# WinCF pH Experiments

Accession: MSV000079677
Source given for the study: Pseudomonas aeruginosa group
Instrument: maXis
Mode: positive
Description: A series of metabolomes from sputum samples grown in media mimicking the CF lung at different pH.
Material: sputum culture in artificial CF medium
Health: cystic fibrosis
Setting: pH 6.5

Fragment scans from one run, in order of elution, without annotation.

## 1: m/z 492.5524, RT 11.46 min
LARGE (30-100%)	242.277 327.239 492.550
MEDIUM (10-30%)	71.934 121.099 135.006 151.146 154.167 196.207 207.182 243.307 254.275 256.281 258.273 270.316 380.431 416.766 436.484 447.327 464.465 489.402 490.530

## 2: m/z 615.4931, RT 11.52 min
LARGE (30-100%)	313.273 557.457 613.549 615.493
MEDIUM (10-30%)	94.927 97.098 125.130 129.105 132.102 180.907 264.266 265.258 311.305 314.263 341.302 342.324 356.256 389.339 465.533 552.547 574.393 579.540

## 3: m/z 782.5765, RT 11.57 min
LARGE (30-100%)	184.075
MEDIUM (10-30%)	123.087 124.083 146.977 154.100 164.006 191.046 226.951 258.289 286.305 392.293 423.190 466.541 467.540 468.551 482.538 509.422 511.577 587.636 647.554 779.555 780.820

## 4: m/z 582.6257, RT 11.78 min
LARGE (30-100%)	254.300 282.336 298.328 311.316 582.626
MEDIUM (10-30%)	138.112 182.951 229.055 255.307 256.286 270.329 283.341 284.339 299.327 314.370 492.590 493.584 520.608 522.632 525.596 562.610 580.674

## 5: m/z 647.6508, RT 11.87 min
LARGE (30-100%)	264.303 585.605 645.595 645.632
MEDIUM (10-30%)	105.089 124.105 193.153 195.167 199.125 265.312 309.323 310.356 328.365 361.242 377.269 421.317 447.542 510.623 524.245 525.538 531.566 585.594

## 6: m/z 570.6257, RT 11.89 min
LARGE (30-100%)	311.340
MEDIUM (10-30%)	104.088 114.103 122.102 124.103 132.123 142.181 169.122 175.175 187.163 189.214 251.121 254.321 257.301 277.212 282.326 283.298 298.319 301.186 312.338 453.553 526.646

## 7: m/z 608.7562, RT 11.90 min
LARGE (30-100%)	149.114 199.158 268.337 284.304 284.330 520.654 605.643
MEDIUM (10-30%)	111.137 125.086 139.163 158.984 195.194 251.773 264.296 282.320 285.052 310.356 341.252 471.057 554.701 591.614 606.741

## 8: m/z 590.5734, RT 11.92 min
LARGE (30-100%)	308.295 309.300 325.323
MEDIUM (10-30%)	307.310 326.324
SMALL (0-10%)	111.124 125.131 133.091 137.117 170.998 223.015 254.291 287.083 294.288 305.311 312.343 325.379 326.381 338.332 510.055 529.505 588.528

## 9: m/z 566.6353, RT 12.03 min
LARGE (30-100%)	264.307 282.321
MEDIUM (10-30%)	252.304 265.310 308.341
SMALL (0-10%)	236.267 253.309 281.336 282.352 283.320 284.334 299.346 307.354 309.344 325.367

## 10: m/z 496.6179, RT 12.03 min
LARGE (30-100%)	97.115 176.096 184.233 240.303 244.304 252.314 254.322 258.316 266.327 268.338 270.284 270.316 272.335 457.451
MEDIUM (10-30%)	222.258 240.269 256.298 286.357 287.350 315.237 414.116 487.821

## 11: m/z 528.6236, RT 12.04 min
LARGE (30-100%)	264.308 525.669 526.564 526.658 528.630
MEDIUM (10-30%)	235.206 238.283 240.295 255.319 257.312 280.344 304.276 418.443 431.408 470.438 473.491 490.556 499.277 508.615 519.447 525.923 527.068

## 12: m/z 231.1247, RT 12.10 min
LARGE (30-100%)	148.086 149.069
MEDIUM (10-30%)	97.076 103.070 105.053 108.063 109.080 118.052 124.082 131.065 134.072 150.072 156.068 171.060 172.078 173.084 178.061 187.128 189.110 191.117 191.141 202.131

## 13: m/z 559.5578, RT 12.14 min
LARGE (30-100%)	559.558
MEDIUM (10-30%)	124.099 149.140 165.150 167.992 173.135 201.183 254.133 269.160 280.206 282.292 283.343 295.312 330.915 389.393 399.432 447.418 475.508 477.261 518.516 543.576 557.622

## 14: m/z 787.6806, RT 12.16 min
LARGE (30-100%)	164.019 184.088
MEDIUM (10-30%)	124.094 126.111 133.091 153.120 185.073 185.132 209.092 249.141 251.175 339.325 455.527 510.595 511.605 569.630 605.568 614.578 652.575 727.667 783.760 785.727

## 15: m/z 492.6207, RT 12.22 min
LARGE (30-100%)	70.883 123.133 124.099 133.120 163.023 181.189 198.252 207.203 224.263 227.115 239.272 258.318 268.337 297.332 331.265 342.676 390.427 397.327 445.351 462.555 474.538 490.589

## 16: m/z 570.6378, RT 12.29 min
LARGE (30-100%)	311.342 312.347
MEDIUM (10-30%)	122.101 124.100 152.023 154.198 157.204 163.134 257.186 266.320 282.327 284.313 313.340 317.212 325.225 388.392 445.464 491.727 514.579 521.669 568.675 568.704

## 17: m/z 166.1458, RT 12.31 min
LARGE (30-100%)	124.124
MEDIUM (10-30%)	110.113 125.125
SMALL (0-10%)	71.980 95.095 96.098 107.092 108.076 109.106 111.121 120.069 120.117 121.108 123.128 126.105 136.131

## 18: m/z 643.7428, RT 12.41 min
LARGE (30-100%)	643.747
MEDIUM (10-30%)	124.127 132.145 135.108 136.067 136.133 139.131 238.284 345.990 375.448 385.156 509.703 525.636 536.805 585.670 585.714 587.729 640.892 641.826 641.864 641.909
SMALL (0-10%)	205.067

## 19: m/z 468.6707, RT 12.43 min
LARGE (30-100%)	466.693 468.675
MEDIUM (10-30%)	184.930 450.656
SMALL (0-10%)	99.067 100.125 104.046 109.133 124.142 126.099 140.905 174.200 298.679 309.306 317.319 339.008 343.319 344.827 390.689 462.189 466.246 466.572

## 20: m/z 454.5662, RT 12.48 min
LARGE (30-100%)	226.287 230.281 254.321 282.353
MEDIUM (10-30%)	99.987 101.079 163.171 173.164 177.155 179.089 198.252 200.249 202.242 227.056 227.289 240.174 255.323 258.318 260.845 320.946 371.062 396.112

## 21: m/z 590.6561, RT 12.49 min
LARGE (30-100%)	308.339 309.345 325.366 590.662
MEDIUM (10-30%)	124.103 133.108 219.243 226.981 266.088 274.975 294.324 301.719 307.352 310.355 323.393 326.375 329.254 466.562 587.669
SMALL (0-10%)	264.304 433.468 588.540

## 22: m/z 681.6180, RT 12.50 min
LARGE (30-100%)	681.617
MEDIUM (10-30%)	325.165 381.248 382.254 383.251
SMALL (0-10%)	134.157 149.177 172.209 176.168 189.220 215.166 269.087 271.055 323.912 327.163 343.181 382.032 401.214 401.286 437.328 482.667 508.696

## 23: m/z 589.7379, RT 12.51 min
LARGE (30-100%)	308.383
MEDIUM (10-30%)	124.073 125.107 125.127 163.039 167.147 255.318 296.368 306.364 309.219 311.201 311.329 323.386 334.400 380.805 465.204 541.445 570.750 586.709 587.670 587.687 589.745

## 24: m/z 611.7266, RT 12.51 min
LARGE (30-100%)	520.732 611.728
MEDIUM (10-30%)	111.152 124.119 130.121 150.146 162.177 166.147 188.150 312.387 333.332 360.317 362.377 397.285 492.685 498.492 509.698 521.724 548.774 554.769 606.220 609.860

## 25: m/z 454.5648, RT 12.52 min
LARGE (30-100%)	198.254 226.287 230.278 254.322 258.316
MEDIUM (10-30%)	95.100 181.861 195.156 202.250 206.160 210.238 212.267 217.113 227.285 231.283 255.321 286.355 382.295
SMALL (0-10%)	111.136 203.253 223.094 255.885

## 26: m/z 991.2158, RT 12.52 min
LARGE (30-100%)	124.108 224.179 285.308 359.428 414.204 441.395 455.542 482.359 482.506 510.619 522.667 523.669 524.654 524.731 852.813 988.858
MEDIUM (10-30%)	120.068 483.703 508.683 509.613 511.651 879.876

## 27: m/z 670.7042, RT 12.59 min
LARGE (30-100%)	166.120 670.699
MEDIUM (10-30%)	109.118 125.155 143.125 164.149 165.134 197.248 205.072 283.302 284.337 289.210 311.333 331.230 339.226 357.171 368.450 411.305 647.641 667.483 668.712 668.731

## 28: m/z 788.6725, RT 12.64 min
LARGE (30-100%)	164.015 184.083
MEDIUM (10-30%)	125.138 140.106 149.025 164.090 185.083 251.123 279.174 298.159 483.576 508.556 509.595 510.600 510.702 511.586 522.644 589.650 606.612 673.660 785.734 786.650

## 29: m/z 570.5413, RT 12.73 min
LARGE (30-100%)	311.292 312.298
MEDIUM (10-30%)	268.302 282.310 283.265 283.314 530.532
SMALL (0-10%)	111.113 121.063 241.955 242.233 254.279 254.300 266.288 284.297 285.286 302.309 312.133 313.294 465.518 567.631 568.584

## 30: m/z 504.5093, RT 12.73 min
LARGE (30-100%)	322.347 504.503
MEDIUM (10-30%)	111.088 130.121 137.101 177.022 180.061 213.122 216.911 226.252 258.917 262.973 280.268 281.273 292.291 294.279 294.326 322.201 340.348 420.016 501.515 502.216

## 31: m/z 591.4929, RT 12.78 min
LARGE (30-100%)	254.291 282.310 591.491
MEDIUM (10-30%)	106.008 124.080 226.189 264.267 284.288 285.245 285.292 308.293 309.254 310.308 313.264 319.222 333.321 335.243 338.355 366.143 394.953 483.538 589.507

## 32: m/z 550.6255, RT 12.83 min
LARGE (30-100%)	254.286 550.623
MEDIUM (10-30%)	268.290 282.313 296.320 296.345 464.518 492.545 494.573
SMALL (0-10%)	157.107 205.012 212.229 240.270 269.303 283.320 289.203 320.284 364.756 448.174 511.561 520.582 548.551

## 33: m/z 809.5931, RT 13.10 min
LARGE (30-100%)	184.073 207.997
MEDIUM (10-30%)	146.981 447.294 495.560 550.519 551.526 625.532 749.510 750.518 807.567 809.604
SMALL (0-10%)	60.952 75.983 165.113 185.072 271.173 272.149 366.301 414.844 495.595 805.557

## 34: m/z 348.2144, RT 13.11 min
LARGE (30-100%)	148.086 230.139
MEDIUM (10-30%)	206.141 248.142
SMALL (0-10%)	103.117 108.090 129.063 135.018 146.084 149.086 166.093 188.781 190.105 196.764 207.128 207.173 219.117 229.966 231.143 232.849 249.146 293.150

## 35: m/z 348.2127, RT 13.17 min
LARGE (30-100%)	148.085 230.138
MEDIUM (10-30%)	122.071 124.090 146.110 147.067 189.120 206.135 207.147 231.137 248.038 248.158 321.132
SMALL (0-10%)	135.081 140.082 163.108 165.111 190.101 202.108 208.126 259.116 308.098

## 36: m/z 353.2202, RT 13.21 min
LARGE (30-100%)	148.085 184.074 264.268
MEDIUM (10-30%)	118.092 124.088 125.001 230.138 231.144 254.129 265.272
SMALL (0-10%)	52.979 98.985 104.104 110.068 116.111 149.091 164.929 186.084 189.113 231.125 236.236 294.140

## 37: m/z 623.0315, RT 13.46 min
LARGE (30-100%)	333.953 540.006 623.028
MEDIUM (10-30%)	209.914 210.969 243.929 264.960 301.146 318.917 337.004 393.969 439.420 440.428 442.989 443.153 455.994 470.829 473.875 484.916 541.027 571.806 601.217
